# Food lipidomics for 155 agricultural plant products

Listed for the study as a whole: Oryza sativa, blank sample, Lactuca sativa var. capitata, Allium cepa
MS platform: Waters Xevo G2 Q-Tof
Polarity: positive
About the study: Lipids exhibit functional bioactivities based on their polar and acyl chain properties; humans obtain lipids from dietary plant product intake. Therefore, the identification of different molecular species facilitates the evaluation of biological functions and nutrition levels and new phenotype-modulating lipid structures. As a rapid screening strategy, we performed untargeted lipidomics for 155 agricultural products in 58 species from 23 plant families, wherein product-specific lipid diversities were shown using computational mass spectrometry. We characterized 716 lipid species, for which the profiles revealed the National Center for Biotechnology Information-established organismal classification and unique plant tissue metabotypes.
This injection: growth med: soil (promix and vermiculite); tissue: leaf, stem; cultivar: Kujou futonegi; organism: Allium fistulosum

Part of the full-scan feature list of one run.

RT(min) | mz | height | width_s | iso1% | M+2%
11.76 | 688.4853 | 4.3e2 | 3 | - | -
11.76 | 873.5762 | 3.8e2 | 2 | - | -
11.76 | 130.0547 | 2.6e2 | 2 | - | -
11.76 | 575.5082 | 3.0e2 | 3 | - | -
11.77 | 149.0224 | 9.4e2 | 2 | - | -
11.77 | 147.9353 | 8.3e2 | 2 | - | -
11.77 | 872.5674 | 6.6e2 | 3 | - | -
11.77 | 714.4878 | 5.9e2 | 3 | - | -
11.77 | 392.2899 | 4.7e2 | 2 | - | -
11.77 | 207.1605 | 3.0e2 | 3 | - | -
11.78 | 690.4985 | 3.5e2 | 3 | - | -
11.78 | 279.1567 | 4.5e2 | 2 | - | -
11.78 | 171.1517 | 3.5e2 | 4 | - | -
11.78 | 129.1040 | 3.0e2 | 2 | - | -
11.78 | 944.7567 | 2.6e2 | 2 | - | -
11.79 | 241.2057 | 5.2e2 | 3 | - | -
11.79 | 392.2967 | 4.1e2 | 2 | - | -
11.79 | 689.4997 | 2.9e2 | 3 | - | -
11.79 | 147.9282 | 9.7e2 | 2 | - | -
11.80 | 171.1493 | 4.9e2 | 4 | - | -
11.80 | 758.5825 | 3.3e2 | 3 | - | -
11.80 | 893.5425 | 5.2e2 | 2 | - | -
11.80 | 872.5605 | 5.2e2 | 1 | - | -
11.80 | 782.5495 | 5.6e2 | 1 | - | -
11.81 | 111.0925 | 4.4e2 | 2 | - | -
11.81 | 129.1012 | 3.8e2 | 4 | - | -
11.81 | 536.4377 | 2.8e2 | 1 | - | -
11.82 | 1112.9953 | 2.6e2 | 3 | - | -
11.83 | 188.9554 | 8.3e2 | 4 | - | -
11.83 | 392.2886 | 5.2e2 | 2 | - | -
11.83 | 688.4895 | 3.5e2 | 4 | - | -
11.83 | 983.9118 | 2.6e2 | 1 | - | -
11.83 | 149.0255 | 9.5e2 | 9 | - | -
11.83 | 893.5233 | 4.7e2 | 4 | - | -
11.83 | 338.3374 | 3.6e2 | 4 | - | -
11.83 | 688.5028 | 3.2e2 | 2 | - | -
11.83 | 758.5701 | 5.0e2 | 2 | - | -
11.84 | 129.1052 | 4.2e2 | 3 | - | -
11.84 | 427.3752 | 3.6e2 | 1 | - | -
11.84 | 871.5379 | 3.1e2 | 3 | - | -
11.84 | 1114.0308 | 5.3e2 | 1 | 17 | -
11.85 | 872.5778 | 4.8e2 | 2 | - | -
11.85 | 697.4805 | 4.0e2 | 1 | - | -
11.85 | 782.5677 | 3.5e2 | 2 | - | -
11.85 | 944.2699 | 3.1e2 | 2 | - | -
11.85 | 130.0496 | 2.7e2 | 3 | - | -
11.86 | 690.5052 | 5.0e2 | 3 | - | -
11.86 | 171.1447 | 3.4e2 | 3 | - | -
11.86 | 982.9221 | 3.0e2 | 2 | - | -
11.87 | 392.2832 | 4.9e2 | 5 | - | -
11.87 | 575.4923 | 4.0e2 | 3 | - | -
11.88 | 190.9578 | 1.1e3 | 4 | - | -
11.88 | 714.5153 | 4.8e2 | 6 | - | -
11.88 | 241.2038 | 4.4e2 | 3 | - | -
11.88 | 894.5410 | 3.8e2 | 3 | - | -
11.88 | 413.2707 | 2.8e2 | 2 | - | -
11.89 | 716.5090 | 3.1e2 | 4 | - | -
11.90 | 391.2891 | 1.6e3 | 2 | - | -
11.90 | 872.5961 | 4.2e2 | 2 | - | -
11.90 | 167.0289 | 2.7e2 | 4 | - | -
11.91 | 149.9320 | 1.2e3 | 7 | - | -
11.92 | 392.2870 | 5.8e2 | 5 | - | -
11.92 | 690.5120 | 6.2e2 | 3 | - | -
11.92 | 118.0893 | 4.5e2 | 1 | - | -
11.92 | 111.0915 | 3.6e2 | 6 | - | -
11.93 | 199.1705 | 3.6e2 | 4 | - | -
11.93 | 971.9379 | 3.0e2 | 2 | - | -
11.94 | 714.5021 | 4.6e2 | 3 | - | -
11.94 | 241.2037 | 5.2e2 | 2 | - | -
11.94 | 170.1227 | 3.8e2 | 2 | - | -
11.95 | 690.4923 | 6.5e2 | 3 | 41 | -
11.95 | 783.5704 | 3.3e2 | 2 | - | -
11.95 | 537.4403 | 3.2e2 | 1 | - | -
11.95 | 279.1580 | 4.9e2 | 9 | - | -
11.96 | 872.5775 | 5.6e2 | 2 | - | -
11.96 | 279.1527 | 2.9e2 | 1 | - | -
11.97 | 129.1021 | 4.5e2 | 3 | - | -
11.97 | 946.9449 | 3.2e2 | 4 | - | -
11.98 | 714.5079 | 6.2e2 | 4 | - | -
11.98 | 147.9324 | 1.1e3 | 22 | - | -
11.98 | 893.5359 | 3.7e2 | 3 | - | -
11.99 | 207.1576 | 3.9e2 | 2 | - | -
11.99 | 971.9287 | 3.8e2 | 2 | - | -
11.99 | 970.9250 | 3.2e2 | 2 | - | -
11.99 | 338.3417 | 2.8e2 | 3 | - | -
12.00 | 695.4582 | 3.7e2 | 3 | - | -
12.00 | 688.4736 | 2.7e2 | 5 | - | -
12.00 | 195.1163 | 2.6e2 | 2 | - | -
12.00 | 946.9634 | 5.1e2 | 3 | - | -
12.01 | 758.5665 | 4.0e2 | 3 | - | -
12.01 | 714.4955 | 4.9e2 | 3 | - | -
12.02 | 872.5643 | 5.6e2 | 3 | - | -
12.02 | 279.1675 | 3.3e2 | 3 | - | -
12.03 | 575.4868 | 4.9e2 | 1 | - | -
12.03 | 169.1353 | 3.3e2 | 1 | - | -
12.04 | 714.5224 | 4.2e2 | 3 | - | -
12.05 | 690.5052 | 5.4e2 | 4 | - | -
12.06 | 392.2843 | 4.9e2 | 4 | - | -
12.07 | 893.5493 | 3.5e2 | 3 | - | -
12.07 | 169.1334 | 3.5e2 | 2 | - | -
12.07 | 717.4458 | 4.1e2 | 1 | - | -
12.08 | 714.5007 | 4.5e2 | 3 | - | -
12.08 | 198.1632 | 3.6e2 | 2 | - | -
12.08 | 118.0881 | 3.2e2 | 4 | - | -
12.08 | 207.1582 | 3.1e2 | 1 | - | -
12.08 | 536.4329 | 2.8e2 | 3 | - | -
12.09 | 716.5117 | 4.7e2 | 3 | - | -
12.09 | 199.1670 | 3.9e2 | 4 | - | -
12.09 | 1469.2289 | 3.0e2 | 2 | - | -
12.10 | 129.1014 | 5.3e2 | 2 | - | -
12.10 | 688.4744 | 4.2e2 | 1 | 28 | -
12.10 | 167.0346 | 4.4e2 | 7 | - | -
12.11 | 111.0958 | 2.7e2 | 2 | - | -
12.11 | 150.0280 | 3.1e2 | 2 | - | -
12.12 | 279.1606 | 4.2e2 | 3 | - | -
12.12 | 872.5636 | 5.9e2 | 3 | 73 | -
12.12 | 392.2899 | 5.1e2 | 4 | - | -
12.12 | 171.1412 | 3.2e2 | 2 | - | -
12.13 | 714.5075 | 4.2e2 | 4 | - | -
12.13 | 872.5753 | 5.5e2 | 2 | - | -
12.13 | 171.1510 | 3.4e2 | 2 | - | -
12.14 | 893.5350 | 6.4e2 | 3 | - | -
12.15 | 961.9506 | 4.8e2 | 2 | - | -
12.15 | 689.4804 | 4.0e2 | 2 | - | -
12.15 | 171.1464 | 5.4e2 | 2 | - | -
12.15 | 241.2017 | 4.7e2 | 2 | - | -
12.15 | 338.3426 | 3.6e2 | 5 | - | -
12.16 | 149.0247 | 1.3e3 | 13 | - | -
12.16 | 871.5713 | 8.7e2 | 10 | - | -
12.16 | 856.8953 | 4.5e2 | 1 | - | -
12.16 | 392.2837 | 4.9e2 | 3 | - | -
12.16 | 449.3385 | 5.3e2 | 2 | - | -
12.16 | 167.0341 | 4.9e2 | 4 | - | -
12.16 | 118.0886 | 2.9e2 | 2 | - | -
12.17 | 190.9594 | 8.2e2 | 5 | - | -
12.17 | 961.9352 | 4.0e2 | 3 | - | -
12.17 | 691.5080 | 2.9e2 | 2 | - | -
12.17 | 129.0973 | 2.8e2 | 2 | - | -
12.17 | 167.0314 | 5.0e2 | 3 | - | -
12.18 | 209.0878 | 3.6e2 | 2 | - | -
12.18 | 392.3011 | 2.8e2 | 2 | - | -
12.18 | 961.9579 | 4.1e2 | 3 | - | -
12.18 | 714.4884 | 3.1e2 | 3 | - | -
12.18 | 962.9474 | 3.0e2 | 3 | - | -
12.19 | 960.9251 | 5.0e2 | 3 | - | -
12.19 | 279.1593 | 3.4e2 | 2 | - | -
12.19 | 872.5936 | 3.4e2 | 2 | 36 | -
12.19 | 139.1250 | 4.2e2 | 2 | - | -
12.19 | 688.4839 | 2.7e2 | 2 | - | -
12.20 | 714.5222 | 4.6e2 | 3 | - | -
12.20 | 715.5045 | 3.6e2 | 2 | - | -
12.21 | 872.5639 | 7.5e2 | 2 | - | -
12.21 | 392.2913 | 3.9e2 | 1 | - | -
12.21 | 695.4650 | 2.9e2 | 4 | - | -
12.21 | 714.5060 | 5.5e2 | 9 | - | -
12.22 | 391.2823 | 1.6e3 | 29 | - | -
12.22 | 279.1630 | 4.6e2 | 2 | - | -
12.22 | 241.2007 | 3.7e2 | 3 | - | -
12.22 | 782.5508 | 3.0e2 | 2 | - | -
12.23 | 207.1590 | 5.4e2 | 7 | - | -
12.23 | 892.5155 | 2.6e2 | 3 | - | -
12.24 | 427.3765 | 3.5e2 | 2 | - | -
12.24 | 199.1724 | 2.7e2 | 4 | - | -
12.24 | 873.5757 | 3.5e2 | 1 | - | -
12.26 | 970.9208 | 1.1e3 | 6 | - | -
12.26 | 111.0913 | 5.1e2 | 3 | - | -
12.26 | 758.5666 | 2.8e2 | 6 | 35 | -
12.26 | 690.5110 | 4.9e2 | 2 | 53 | 33
12.27 | 167.0349 | 5.1e2 | 3 | - | -
12.27 | 971.9326 | 7.0e2 | 7 | - | -
12.27 | 782.5651 | 3.6e2 | 2 | - | -
12.28 | 147.9260 | 4.5e2 | 2 | - | -
12.28 | 169.1325 | 3.1e2 | 2 | - | -
12.28 | 413.2615 | 2.8e2 | 3 | - | -
12.29 | 872.5696 | 5.9e2 | 3 | - | -
12.29 | 691.5084 | 2.9e2 | 5 | - | -
12.29 | 118.0865 | 3.8e2 | 7 | - | -
12.30 | 111.0952 | 2.8e2 | 3 | - | -
12.30 | 129.1019 | 5.1e2 | 6 | - | -
12.30 | 149.0216 | 1.0e3 | 4 | - | -
12.30 | 536.4288 | 5.3e2 | 2 | 33 | -
12.30 | 167.0332 | 4.3e2 | 4 | - | -
12.30 | 111.0879 | 2.8e2 | 1 | - | -
12.31 | 391.2893 | 9.4e2 | 3 | - | -
12.31 | 971.9462 | 3.4e2 | 4 | - | -
12.31 | 149.0236 | 1.1e3 | 13 | - | -
12.31 | 690.5032 | 5.2e2 | 8 | - | -
12.31 | 199.1639 | 3.1e2 | 2 | - | -
12.31 | 712.4897 | 2.8e2 | 1 | - | -
12.32 | 167.0292 | 3.8e2 | 2 | - | -
12.32 | 171.1446 | 4.0e2 | 2 | - | -
12.32 | 209.0829 | 3.7e2 | 4 | - | -
12.32 | 279.1567 | 3.5e2 | 2 | - | -
12.32 | 893.5360 | 2.8e2 | 3 | - | -
12.34 | 873.5995 | 2.8e2 | 3 | - | -
12.34 | 894.5227 | 2.6e2 | 4 | - | -
12.34 | 756.5320 | 3.2e2 | 1 | - | -
12.35 | 715.4969 | 2.7e2 | 3 | - | -
12.35 | 338.3447 | 3.0e2 | 3 | - | -
12.36 | 188.9578 | 1.1e3 | 5 | - | -
12.36 | 689.4761 | 3.0e2 | 3 | - | -
12.37 | 691.5041 | 6.0e2 | 1 | - | -
12.37 | 872.5747 | 5.7e2 | 4 | - | -
12.37 | 199.1806 | 4.0e2 | 1 | - | -
12.37 | 714.4952 | 5.5e2 | 2 | - | -
12.38 | 536.4372 | 3.5e2 | 2 | - | -
12.38 | 279.1575 | 4.6e2 | 8 | - | -
12.38 | 139.1148 | 2.9e2 | 1 | - | -
12.39 | 689.4966 | 2.7e2 | 2 | - | -
12.40 | 871.5612 | 8.0e2 | 2 | - | -
12.40 | 167.0351 | 6.8e2 | 3 | - | -
12.40 | 782.5719 | 5.0e2 | 2 | - | -
12.40 | 392.2915 | 4.4e2 | 4 | - | -
12.40 | 111.0878 | 4.3e2 | 1 | - | -
12.41 | 871.5698 | 8.2e2 | 8 | - | -
12.41 | 710.4642 | 3.6e2 | 1 | - | -
12.41 | 688.4811 | 4.3e2 | 6 | - | -
12.41 | 758.5709 | 3.9e2 | 3 | - | -
12.41 | 715.4919 | 3.6e2 | 1 | - | -
12.41 | 716.4911 | 3.4e2 | 1 | - | -
12.41 | 338.3470 | 3.0e2 | 2 | - | -
12.43 | 125.1091 | 3.7e2 | 2 | - | -
12.43 | 714.5016 | 5.6e2 | 3 | - | -
12.43 | 449.3281 | 3.1e2 | 2 | - | -
12.44 | 894.5382 | 2.8e2 | 3 | - | -
12.44 | 716.5363 | 3.4e2 | 2 | - | -
12.44 | 111.0897 | 2.6e2 | 2 | - | -
12.45 | 338.3334 | 3.6e2 | 2 | - | -
12.45 | 139.0460 | 3.5e2 | 1 | - | -
12.45 | 190.9574 | 8.3e2 | 7 | - | -
12.46 | 130.0513 | 2.7e2 | 3 | - | -
12.46 | 149.9364 | 3.6e2 | 2 | - | -
12.46 | 759.5680 | 3.7e2 | 2 | - | -
12.47 | 129.1063 | 5.4e2 | 1 | - | -
12.47 | 171.1493 | 3.2e2 | 2 | - | -
12.48 | 170.1285 | 1.2e3 | 28 | - | -
12.48 | 690.5173 | 3.8e2 | 1 | - | -
12.48 | 158.1537 | 3.3e2 | 2 | - | -
12.48 | 171.1435 | 5.7e2 | 1 | - | -
12.48 | 691.5086 | 4.1e2 | 2 | - | -
12.48 | 167.0359 | 3.7e2 | 3 | - | -
12.49 | 427.3769 | 2.6e2 | 2 | - | -
12.49 | 111.0902 | 3.5e2 | 2 | - | -
12.49 | 536.4358 | 4.0e2 | 7 | - | -
12.50 | 892.5128 | 3.8e2 | 2 | - | -
12.51 | 279.1527 | 5.6e2 | 2 | - | -
12.51 | 691.5089 | 3.0e2 | 3 | - | -
12.52 | 188.9577 | 1.1e3 | 3 | - | -
12.52 | 129.1013 | 8.1e2 | 1 | - | -
12.52 | 872.5633 | 4.1e2 | 5 | - | -
12.52 | 149.9337 | 7.1e2 | 2 | - | -
12.53 | 712.4872 | 5.3e2 | 1 | - | -
12.53 | 392.2894 | 4.6e2 | 5 | - | -
12.54 | 1099.8197 | 3.2e2 | 2 | - | -
12.54 | 695.4624 | 2.7e2 | 3 | - | -
12.55 | 149.0247 | 5.9e2 | 2 | - | -
12.55 | 692.5129 | 2.8e2 | 1 | - | -
12.55 | 129.0985 | 2.7e2 | 2 | - | -
12.55 | 190.9584 | 9.3e2 | 11 | - | -
12.55 | 688.4971 | 4.1e2 | 3 | - | -
12.55 | 199.1681 | 3.2e2 | 3 | - | -
12.56 | 871.5636 | 8.6e2 | 3 | 66 | -
12.57 | 892.5358 | 2.8e2 | 2 | - | -
12.58 | 1012.9488 | 3.7e2 | 2 | - | -
12.58 | 207.1598 | 3.0e2 | 1 | - | -
12.58 | 171.1495 | 3.0e2 | 3 | - | -
12.58 | 1010.9612 | 7.2e2 | 6 | - | -
12.58 | 1101.8530 | 3.2e2 | 3 | - | -
12.59 | 716.5138 | 5.0e2 | 1 | - | -
12.59 | 758.5575 | 4.4e2 | 1 | - | -
12.59 | 715.5142 | 2.7e2 | 3 | - | -
12.59 | 171.1539 | 6.7e2 | 2 | - | -
12.60 | 1011.9579 | 6.6e2 | 4 | - | -
12.60 | 688.5059 | 2.8e2 | 2 | - | -
12.60 | 714.4970 | 6.5e2 | 5 | - | -
12.60 | 871.5772 | 3.8e2 | 4 | - | -
12.61 | 241.7049 | 2.8e2 | 2 | - | -
12.63 | 279.1642 | 6.9e2 | 2 | - | -
12.63 | 111.0921 | 4.4e2 | 2 | - | -
12.63 | 1012.9673 | 2.8e2 | 3 | - | -
12.63 | 716.5123 | 4.9e2 | 2 | - | -
12.64 | 147.9316 | 1.3e3 | 39 | - | -
12.64 | 1010.9512 | 5.6e2 | 3 | - | -
12.64 | 695.4793 | 3.2e2 | 2 | - | -
12.64 | 697.4504 | 3.1e2 | 2 | - | -
12.65 | 241.2047 | 3.5e2 | 2 | - | -
12.66 | 279.1589 | 3.3e2 | 2 | - | -
12.66 | 695.4665 | 5.5e2 | 1 | 39 | -
12.66 | 392.2791 | 2.7e2 | 2 | - | -
12.66 | 129.1037 | 3.3e2 | 5 | - | -
12.67 | 719.4299 | 3.8e2 | 2 | - | -
12.67 | 219.1745 | 2.9e2 | 2 | - | -
12.67 | 118.0902 | 4.8e2 | 2 | - | -
12.68 | 171.1421 | 3.4e2 | 2 | - | -
12.69 | 714.5147 | 6.0e2 | 4 | - | -
12.69 | 688.4938 | 4.3e2 | 2 | - | -
12.69 | 118.0847 | 4.0e2 | 4 | - | -
12.69 | 183.1478 | 3.2e2 | 1 | - | -
12.70 | 149.9265 | 8.8e2 | 2 | - | -
12.70 | 142.9402 | 2.8e2 | 1 | - | -
12.70 | 689.4898 | 3.1e2 | 2 | - | -
12.71 | 716.5138 | 2.6e2 | 2 | - | -
12.71 | 147.9286 | 9.9e2 | 3 | - | -
12.72 | 871.5635 | 2.6e2 | 2 | - | -
12.72 | 149.0266 | 4.7e2 | 4 | - | -
12.73 | 690.4948 | 8.8e2 | 2 | - | -
12.73 | 712.4948 | 4.1e2 | 3 | - | -
12.73 | 241.2019 | 4.1e2 | 4 | - | -
12.73 | 716.5024 | 3.9e2 | 2 | - | -
12.73 | 575.5134 | 2.7e2 | 2 | - | -
12.74 | 391.2853 | 7.1e2 | 2 | - | -
12.74 | 758.5703 | 2.7e2 | 2 | - | -
12.75 | 575.4996 | 3.1e2 | 3 | - | -
12.75 | 715.4909 | 5.6e2 | 3 | - | -
12.75 | 130.0510 | 4.2e2 | 1 | - | -
12.75 | 693.4215 | 4.1e2 | 2 | - | -
12.75 | 111.0914 | 3.0e2 | 4 | - | -
12.75 | 171.1453 | 2.9e2 | 2 | - | -
12.76 | 241.2081 | 4.0e2 | 2 | - | -
12.76 | 392.2801 | 3.7e2 | 1 | - | -
12.76 | 129.1025 | 4.2e2 | 4 | - | -
12.77 | 391.2800 | 6.6e2 | 3 | - | -
12.78 | 190.9586 | 8.0e2 | 5 | - | -
12.78 | 715.5047 | 4.5e2 | 8 | - | -
12.78 | 171.1509 | 5.6e2 | 4 | - | -
12.79 | 688.4828 | 6.7e2 | 3 | - | -
12.79 | 691.5161 | 4.2e2 | 2 | - | -
12.80 | 190.9542 | 7.4e2 | 3 | - | -
12.80 | 671.4498 | 3.8e2 | 2 | - | -
12.82 | 697.4788 | 3.8e2 | 2 | - | -
12.82 | 186.0459 | 4.5e2 | 2 | - | -
12.82 | 190.9579 | 8.7e2 | 3 | - | -
12.82 | 200.0582 | 2.7e2 | 3 | - | -
12.84 | 712.4772 | 4.7e2 | 2 | - | -
12.84 | 144.9789 | 3.2e2 | 2 | - | -
12.85 | 391.2804 | 4.0e2 | 2 | - | -
12.85 | 118.0861 | 5.4e2 | 3 | - | -
12.85 | 129.1048 | 2.9e2 | 6 | - | -
12.85 | 716.5139 | 3.5e2 | 2 | - | -
12.86 | 575.5005 | 3.4e2 | 2 | - | -
12.87 | 688.4861 | 7.4e2 | 4 | 56 | -
12.87 | 391.2858 | 3.0e2 | 2 | - | -
12.87 | 188.9571 | 8.6e2 | 6 | - | -
12.88 | 758.5825 | 2.6e2 | 2 | - | -
12.88 | 714.5083 | 9.4e2 | 3 | - | -
12.88 | 710.4841 | 6.7e2 | 1 | 15 | -
12.88 | 200.0629 | 3.8e2 | 2 | - | -
12.88 | 188.9601 | 6.3e2 | 2 | - | -
12.89 | 190.9597 | 7.2e2 | 2 | - | -
12.90 | 714.5000 | 5.0e2 | 3 | - | -
12.91 | 170.1302 | 1.0e3 | 8 | - | -
12.91 | 139.0444 | 4.0e2 | 1 | - | -
12.91 | 171.1427 | 3.1e2 | 3 | - | -
12.92 | 205.0660 | 3.6e2 | 2 | - | -
12.92 | 690.5025 | 7.5e2 | 3 | - | -
12.93 | 712.4841 | 2.9e2 | 2 | - | -
12.93 | 118.0840 | 8.8e2 | 2 | - | -
12.93 | 688.4868 | 4.5e2 | 6 | - | -
12.94 | 713.4971 | 4.1e2 | 2 | - | -
12.94 | 147.9310 | 1.2e3 | 3 | - | -
12.95 | 186.0441 | 5.1e2 | 8 | - | -
12.95 | 125.9876 | 2.7e2 | 2 | - | -
12.95 | 149.0276 | 2.9e2 | 4 | - | -
12.95 | 190.9573 | 9.2e2 | 6 | - | -
12.96 | 149.9307 | 1.1e3 | 35 | - | -
12.96 | 200.0599 | 4.8e2 | 3 | - | -
12.96 | 391.2811 | 3.0e2 | 5 | - | -
12.96 | 691.5076 | 2.6e2 | 2 | - | -
12.98 | 171.1486 | 3.7e2 | 2 | - | -
12.99 | 691.5015 | 4.2e2 | 2 | - | -
13.00 | 129.0986 | 2.6e2 | 2 | - | -
13.01 | 149.0215 | 3.8e2 | 1 | - | -
13.01 | 714.5088 | 3.6e2 | 2 | - | -
13.03 | 688.4819 | 5.6e2 | 2 | - | -
13.04 | 167.0135 | 3.2e2 | 5 | - | -
13.05 | 207.1586 | 3.1e2 | 3 | - | -
13.06 | 118.0892 | 4.6e2 | 3 | - | -
13.06 | 690.5007 | 4.6e2 | 2 | - | -
13.06 | 200.0579 | 4.1e2 | 5 | - | -
13.06 | 171.1538 | 2.8e2 | 2 | - | -
13.07 | 188.9574 | 1.0e3 | 4 | - | -
13.08 | 714.4949 | 3.6e2 | 5 | - | -
13.09 | 167.0083 | 3.0e2 | 3 | - | -
13.09 | 792.5583 | 1.3e3 | 1 | 68 | -
13.09 | 797.5112 | 4.1e2 | 2 | - | -
13.09 | 782.5662 | 3.1e2 | 1 | - | -
13.10 | 171.1467 | 5.3e2 | 2 | - | -
13.11 | 186.0463 | 3.9e2 | 4 | - | -
13.13 | 149.9290 | 6.8e2 | 1 | - | -
13.16 | 197.0038 | 7.5e2 | 1 | - | -
13.17 | 170.1226 | 5.2e2 | 2 | - | -
13.17 | 181.0258 | 2.7e2 | 2 | - | -
13.18 | 118.0857 | 7.3e2 | 3 | - | -
13.18 | 129.1045 | 2.7e2 | 2 | - | -
13.20 | 190.9570 | 6.7e2 | 14 | - | -
13.21 | 129.0980 | 6.3e2 | 1 | - | -
13.23 | 147.9305 | 8.9e2 | 7 | - | -
13.23 | 105.9518 | 2.6e2 | 2 | - | -
13.24 | 118.0890 | 4.9e2 | 1 | - | -
13.24 | 196.9994 | 5.0e2 | 3 | - | -
